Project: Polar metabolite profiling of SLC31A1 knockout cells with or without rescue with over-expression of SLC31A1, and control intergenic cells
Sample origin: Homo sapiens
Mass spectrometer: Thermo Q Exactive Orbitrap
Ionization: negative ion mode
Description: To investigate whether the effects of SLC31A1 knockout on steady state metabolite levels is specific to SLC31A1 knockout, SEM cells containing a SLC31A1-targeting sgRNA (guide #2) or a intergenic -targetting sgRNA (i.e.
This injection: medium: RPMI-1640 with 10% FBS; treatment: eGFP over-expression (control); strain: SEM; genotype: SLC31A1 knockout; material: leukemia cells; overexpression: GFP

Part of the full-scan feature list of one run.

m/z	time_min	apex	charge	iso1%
149.994	3.72	7.2e5	-	-
339.961	3.74	3.7e6	1	16
127.972	3.74	2.3e6	-	-
225.997	3.74	9.7e5	-	-
395.054	3.74	8.0e5	-	-
335.947	3.74	7.5e5	-	-
302.967	3.76	1.1e6	-	-
618.955	3.77	2.1e6	-	-
129.019	3.77	1.8e6	-	-
152.982	3.77	1.5e6	-	-
165.997	3.80	1.8e6	-	-
343.967	3.80	1.4e6	-	-
261.989	3.80	1.3e6	-	-
426.899	3.80	1.1e6	-	-
293.953	3.80	8.8e5	-	-
138.968	3.82	2.5e6	-	-
394.915	3.82	1.8e6	-	-
494.891	3.82	1.3e6	-	-
290.957	3.82	1.3e6	-	-
291.949	3.82	1.2e6	-	-
154.993	3.85	1.9e6	-	-
91.740	3.85	1.2e6	-	-
168.984	3.88	2.7e6	-	-
155.963	3.88	2.2e6	-	-
170.958	3.88	2.1e6	-	-
372.958	3.88	8.5e5	-	-
92.014	3.90	2.3e6	-	-
154.995	3.93	3.5e6	-	-
214.987	3.93	2.8e6	-	-
212.984	3.93	2.5e6	-	-
243.985	3.93	2.0e6	-	-
138.002	3.93	1.5e6	-	-
286.972	3.93	1.0e6	-	-
310.987	3.93	9.0e5	-	-
87.996	3.96	2.0e6	-	-
308.960	3.96	1.8e6	-	-
231.954	3.96	1.3e6	-	-
195.004	3.98	2.2e6	-	-
258.011	3.98	1.2e6	-	-
229.975	4.01	2.5e6	-	-
395.941	4.01	1.6e6	-	-
395.994	4.03	1.5e6	-	-
258.004	4.03	3.1e6	-	-
150.990	4.03	1.7e6	-	-
351.011	4.03	1.6e6	-	-
394.923	4.05	3.2e6	-	-
153.988	4.06	3.4e6	-	-
87.996	4.06	2.9e6	-	-
258.999	4.06	2.1e6	-	-
257.956	4.06	1.7e6	-	-
258.011	4.06	1.7e6	-	-
88.106	4.06	1.6e6	-	-
138.992	4.09	2.9e6	-	-
394.752	4.09	2.8e6	-	-
201.002	4.09	2.8e6	-	-
306.962	4.09	2.0e6	-	-
258.008	4.09	2.0e6	-	-
394.893	4.09	1.8e6	-	-
259.963	4.09	1.6e6	-	-
275.013	4.09	1.5e6	-	-
233.977	4.11	2.5e6	-	-
395.180	4.11	1.9e6	-	-
335.017	4.14	3.2e6	-	-
261.990	4.14	2.2e6	-	-
201.021	4.17	2.9e6	-	-
228.008	4.17	2.3e6	-	-
229.975	4.17	2.0e6	-	-
395.007	4.19	3.5e6	-	-
198.002	4.19	3.5e6	-	-
394.749	4.19	2.2e6	-	-
275.014	4.19	1.8e6	-	-
395.054	4.19	1.5e6	-	-
394.916	4.22	2.2e6	-	-
138.991	4.25	3.0e6	-	-
202.987	4.25	2.8e6	-	-
197.983	4.25	2.4e6	-	-
394.758	4.27	3.7e6	-	-
168.984	4.27	3.5e6	-	-
226.009	4.27	2.9e6	-	-
200.013	4.27	2.7e6	-	-
275.014	4.30	1.3e6	-	-
243.990	4.32	9.0e5	-	-
139.985	4.33	3.2e6	-	-
139.023	4.33	2.5e6	-	-
395.169	4.33	2.3e6	-	-
230.995	4.35	2.5e6	-	-
174.002	4.35	2.8e6	-	-
394.878	4.35	2.2e6	-	-
258.030	4.35	2.1e6	-	-
78.906	4.35	2.0e6	-	-
198.002	4.38	3.3e6	-	-
205.974	4.38	2.8e6	-	-
228.008	4.38	2.2e6	-	-
395.941	4.40	1.8e6	-	-
256.974	4.41	2.8e6	-	-
307.009	4.41	2.0e6	-	-
395.995	4.42	2.2e6	-	-
261.633	4.42	1.7e6	-	-
112.987	4.43	2.9e6	-	-
257.935	4.43	2.3e6	-	-
259.963	4.43	1.9e6	-	-
241.974	4.43	1.9e6	-	-
197.480	4.46	3.2e6	-	-
394.908	4.46	2.7e6	-	-
88.105	4.46	2.6e6	-	-
243.990	4.46	2.2e6	-	-
261.625	4.48	1.3e6	-	-
138.992	4.49	2.7e6	-	-
91.740	4.49	2.2e6	-	-
258.020	4.49	2.0e6	-	-
111.994	4.51	3.0e6	-	-
200.013	4.51	2.6e6	-	-
261.989	4.51	2.4e6	-	-
491.514	4.54	2.3e6	-	-
307.000	4.56	3.0e6	-	-
123.986	4.56	2.6e6	-	-
345.002	4.61	6.9e5	-	-
225.997	4.62	3.0e6	-	-
293.969	4.62	1.6e6	-	-
245.981	4.64	3.6e6	-	-
154.993	4.64	2.8e6	-	-
138.002	4.64	2.7e6	-	-
233.976	4.64	2.4e6	-	-
241.974	4.64	2.3e6	-	-
395.941	4.67	2.6e6	-	-
394.908	4.69	2.1e6	-	-
168.984	4.70	2.7e6	-	-
258.028	4.70	2.2e6	-	-
394.878	4.72	3.7e6	-	-
94.981	4.75	3.0e6	-	-
229.016	4.75	2.1e6	-	-
307.009	4.75	1.9e6	-	-
395.169	4.78	2.6e6	-	-
212.018	4.78	2.5e6	-	-
88.105	4.80	2.9e6	-	-
200.013	4.83	2.9e6	-	-
395.023	4.83	2.5e6	-	-
214.995	4.83	2.2e6	-	-
259.963	4.83	2.1e6	-	-
112.987	4.83	2.1e6	-	-
307.131	4.83	1.2e6	-	-
813.922	4.86	3.6e6	-	-
88.107	4.86	3.2e6	-	-
394.901	4.86	2.6e6	-	-
78.906	4.86	1.9e6	-	-
258.020	4.88	2.2e6	-	-
395.038	4.88	1.9e6	-	-
275.014	4.88	1.6e6	-	-
201.002	4.91	2.6e6	-	-
139.985	4.94	3.5e6	-	-
138.991	4.94	3.1e6	-	-
261.989	4.94	1.9e6	-	-
214.987	4.96	3.5e6	-	-
154.993	4.96	2.5e6	-	-
257.935	4.96	2.5e6	-	-
112.987	4.96	2.2e6	-	-
164.989	4.99	3.3e6	-	-
395.941	4.99	2.7e6	-	-
226.009	5.01	3.5e6	-	-
202.987	5.01	2.5e6	-	-
230.995	5.01	2.4e6	-	-
310.977	5.01	2.2e6	-	-
244.007	5.01	2.0e6	-	-
278.998	5.01	1.8e6	-	-
307.128	5.01	1.5e6	-	-
348.012	5.04	2.4e6	-	-
395.015	5.07	3.3e6	-	-
275.013	5.07	3.1e6	-	-
257.951	5.07	2.1e6	-	-
263.991	5.07	1.9e6	-	-
257.960	5.09	3.2e6	-	-
395.038	5.09	2.6e6	-	-
258.012	5.12	2.0e6	-	-
813.922	5.15	2.9e6	-	-
395.054	5.15	2.7e6	-	-
394.893	5.15	2.1e6	-	-
258.029	5.15	1.9e6	-	-
243.990	5.15	1.4e6	-	-
256.974	5.20	3.3e6	-	-
416.947	5.20	2.3e6	-	-
345.002	5.20	1.6e6	-	-
201.002	5.25	3.4e6	-	-
228.008	5.25	1.9e6	-	-
395.023	5.28	3.6e6	-	-
156.996	5.28	2.7e6	-	-
394.877	5.28	2.3e6	-	-
395.015	5.30	2.2e6	-	-
278.983	5.31	3.3e6	-	-
261.989	5.31	2.1e6	-	-
123.986	5.31	1.8e6	-	-
277.989	5.31	1.8e6	-	-
258.089	5.33	2.8e6	-	-
214.995	5.36	2.1e6	-	-
171.015	5.38	3.5e6	-	-
111.994	5.38	2.9e6	-	-
226.009	5.38	2.1e6	-	-
139.985	5.41	3.6e6	-	-
307.009	5.41	2.5e6	-	-
395.038	5.41	2.4e6	-	-
201.021	5.44	2.8e6	-	-
